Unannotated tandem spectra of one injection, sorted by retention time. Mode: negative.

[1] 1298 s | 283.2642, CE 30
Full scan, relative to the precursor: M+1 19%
strong (>30%): 283.2643
weak (<5%): 283.1832 283.1981 283.3290 283.3463

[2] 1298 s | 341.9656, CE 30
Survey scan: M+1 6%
strong (>30%): 112.9855
medium (5-30%): 53.0455 59.0139 61.9883 68.9959 180.9015 337.1603

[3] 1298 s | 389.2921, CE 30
strong (>30%): 59.0138

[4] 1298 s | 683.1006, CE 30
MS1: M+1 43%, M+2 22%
strong (>30%): 92.9607 142.9548 292.2453 389.0518 434.9816 538.4458

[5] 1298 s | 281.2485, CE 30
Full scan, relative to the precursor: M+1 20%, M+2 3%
strong (>30%): 281.2487
weak (<5%): 281.1685 281.3132 281.3297

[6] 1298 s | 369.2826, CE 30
strong (>30%): 59.0140 369.2827
medium (5-30%): 52.0165 99.0092

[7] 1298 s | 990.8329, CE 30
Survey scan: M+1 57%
strong (>30%): 109.9211 375.0980 687.1437 749.7441

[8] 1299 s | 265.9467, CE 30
strong (>30%): 53.9676 57.6625 62.3328 79.4786 252.3543

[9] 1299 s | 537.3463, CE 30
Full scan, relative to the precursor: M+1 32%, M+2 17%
strong (>30%): 59.0135 89.8696 90.0901 148.8713 401.7881 477.3264

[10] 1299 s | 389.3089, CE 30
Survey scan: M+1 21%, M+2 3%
strong (>30%): 59.0138

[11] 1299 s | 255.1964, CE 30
strong (>30%): 255.2328
weak (<5%): 255.1627 255.2043

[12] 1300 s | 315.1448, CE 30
strong (>30%): 58.1715 59.0138 67.5467

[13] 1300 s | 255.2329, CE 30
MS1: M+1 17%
strong (>30%): 255.2330
weak (<5%): 255.1616 255.2043 255.2878 255.3030

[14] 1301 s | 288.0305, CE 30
strong (>30%): 59.0139
medium (5-30%): 203.9730 227.9731
weak (<5%): 185.9625 228.9805

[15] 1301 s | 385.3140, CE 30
strong (>30%): 62.8931 144.5550 154.9759 369.2823

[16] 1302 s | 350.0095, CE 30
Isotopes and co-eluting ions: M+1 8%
strong (>30%): 121.0295
medium (5-30%): 50.2040 56.8084 59.0140 72.1461 77.4462 112.6893

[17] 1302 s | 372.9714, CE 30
strong (>30%): 61.9883
medium (5-30%): 59.0138 105.0858 143.9914 203.7568

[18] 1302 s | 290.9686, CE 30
strong (>30%): 61.9884
medium (5-30%): 59.0138
weak (<5%): 127.0011 184.9548 244.9762

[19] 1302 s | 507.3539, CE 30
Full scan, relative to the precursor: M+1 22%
strong (>30%): 59.0138
medium (5-30%): 55.0561 59.5267 86.9367 87.3728 101.5937 196.6062

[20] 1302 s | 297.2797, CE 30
strong (>30%): 297.2822
medium (5-30%): 75.8770 103.9322 121.0289 212.0938

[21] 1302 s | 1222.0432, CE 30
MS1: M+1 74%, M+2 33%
strong (>30%): 255.2329 283.2644
medium (5-30%): 175.8027 255.2646 256.2378 440.6996 458.7504 492.0627

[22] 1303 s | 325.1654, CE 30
strong (>30%): 93.9478 128.0773

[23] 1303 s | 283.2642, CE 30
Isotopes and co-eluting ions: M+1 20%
strong (>30%): 283.2642
weak (<5%): 283.3464

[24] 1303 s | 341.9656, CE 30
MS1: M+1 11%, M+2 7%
strong (>30%): 112.9854
medium (5-30%): 59.0135 61.9883 68.9954 73.9258 289.1321

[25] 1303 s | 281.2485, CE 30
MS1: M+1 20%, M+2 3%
strong (>30%): 281.2487
weak (<5%): 281.1422 281.3302

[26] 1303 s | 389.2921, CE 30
strong (>30%): 59.0138

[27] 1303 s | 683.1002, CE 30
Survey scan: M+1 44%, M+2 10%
strong (>30%): 76.2197 272.5356 424.9802 472.7950

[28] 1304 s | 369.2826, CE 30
strong (>30%): 59.0138 99.0087 369.2858
medium (5-30%): 100.1024

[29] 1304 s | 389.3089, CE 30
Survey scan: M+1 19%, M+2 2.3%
strong (>30%): 59.0138

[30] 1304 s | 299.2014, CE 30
strong (>30%): 59.0139 299.1996
medium (5-30%): 145.1357 217.0035 239.1603

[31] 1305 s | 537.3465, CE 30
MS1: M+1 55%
strong (>30%): 59.0139 61.3814 131.3763 160.5508 186.7868 221.5398 236.0722 244.6658 302.5485 320.5056

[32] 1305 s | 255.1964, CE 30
strong (>30%): 255.2329
weak (<5%): 255.2044

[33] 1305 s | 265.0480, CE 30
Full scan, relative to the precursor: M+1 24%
strong (>30%): 121.0292
medium (5-30%): 57.0090 103.0112

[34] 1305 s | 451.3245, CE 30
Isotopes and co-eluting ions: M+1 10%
strong (>30%): 121.0295
medium (5-30%): 73.0109 75.8914 134.8574

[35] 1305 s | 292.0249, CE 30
strong (>30%): 59.0139 61.9882 248.2043
medium (5-30%): 49.9998 83.1156 193.1598 279.2990

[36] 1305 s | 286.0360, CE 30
strong (>30%): 59.0139
medium (5-30%): 82.9911 183.9675 201.9787 225.9807

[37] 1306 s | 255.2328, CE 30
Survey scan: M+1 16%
strong (>30%): 255.2330
weak (<5%): 255.1617 255.2045 255.3033

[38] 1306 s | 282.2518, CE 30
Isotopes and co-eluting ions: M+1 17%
strong (>30%): 282.2514
medium (5-30%): 58.0561 63.9738 94.9635 228.7832

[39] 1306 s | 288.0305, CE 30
strong (>30%): 59.0139
medium (5-30%): 203.9730 227.9731
weak (<5%): 185.9624 228.9808

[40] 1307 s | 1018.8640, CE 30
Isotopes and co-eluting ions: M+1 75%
strong (>30%): 164.1287 166.9844 354.7230 461.6530 644.5993

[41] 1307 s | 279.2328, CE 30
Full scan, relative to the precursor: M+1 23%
strong (>30%): 279.2330
medium (5-30%): 125.2226

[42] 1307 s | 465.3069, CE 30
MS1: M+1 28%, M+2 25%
strong (>30%): 59.0136 405.2876
medium (5-30%): 78.9711 176.0275 195.2248 298.9105 388.8527

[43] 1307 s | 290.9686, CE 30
strong (>30%): 61.9884
medium (5-30%): 59.0138
weak (<5%): 127.0012 184.9547 244.9757

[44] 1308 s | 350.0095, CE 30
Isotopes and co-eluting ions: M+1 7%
strong (>30%): 121.0294
medium (5-30%): 59.0141 67.0220 86.9595 150.1280 303.3722

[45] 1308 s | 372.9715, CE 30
strong (>30%): 61.9883
medium (5-30%): 59.0137 130.0602 143.9915 354.1795

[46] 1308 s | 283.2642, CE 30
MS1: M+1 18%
strong (>30%): 283.2642
weak (<5%): 283.1835 283.1988 283.3466

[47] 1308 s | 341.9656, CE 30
strong (>30%): 112.9854
medium (5-30%): 61.9882 68.9955 91.0660

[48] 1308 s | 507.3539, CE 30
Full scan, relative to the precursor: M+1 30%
strong (>30%): 59.0139
medium (5-30%): 79.6309 85.6614 148.1632 172.5469

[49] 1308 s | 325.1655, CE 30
strong (>30%): 61.4524 68.8013 102.6503 128.1159 133.3666 168.7623

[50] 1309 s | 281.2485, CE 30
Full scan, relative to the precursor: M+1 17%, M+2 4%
strong (>30%): 281.2486
weak (<5%): 116.9725

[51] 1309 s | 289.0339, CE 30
strong (>30%): 59.0138
medium (5-30%): 60.0172 186.9641 204.9752 228.9752
weak (<5%): 61.0180 61.9883 76.8885 203.9747 227.9720 229.9825

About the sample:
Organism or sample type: Caenorhabditis elegans
Instrument: Thermo Orbitrap ID-X Tribrid
Preparation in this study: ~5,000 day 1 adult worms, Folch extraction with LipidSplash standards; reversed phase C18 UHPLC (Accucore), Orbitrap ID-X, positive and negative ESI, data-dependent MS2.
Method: negative mode lipidomics, C18
Medium: NGM plates with OP50, 51 mM NaCl
Genotype: wild type
Material: whole worms (day 1 adults)
Time: day 1 adult
Data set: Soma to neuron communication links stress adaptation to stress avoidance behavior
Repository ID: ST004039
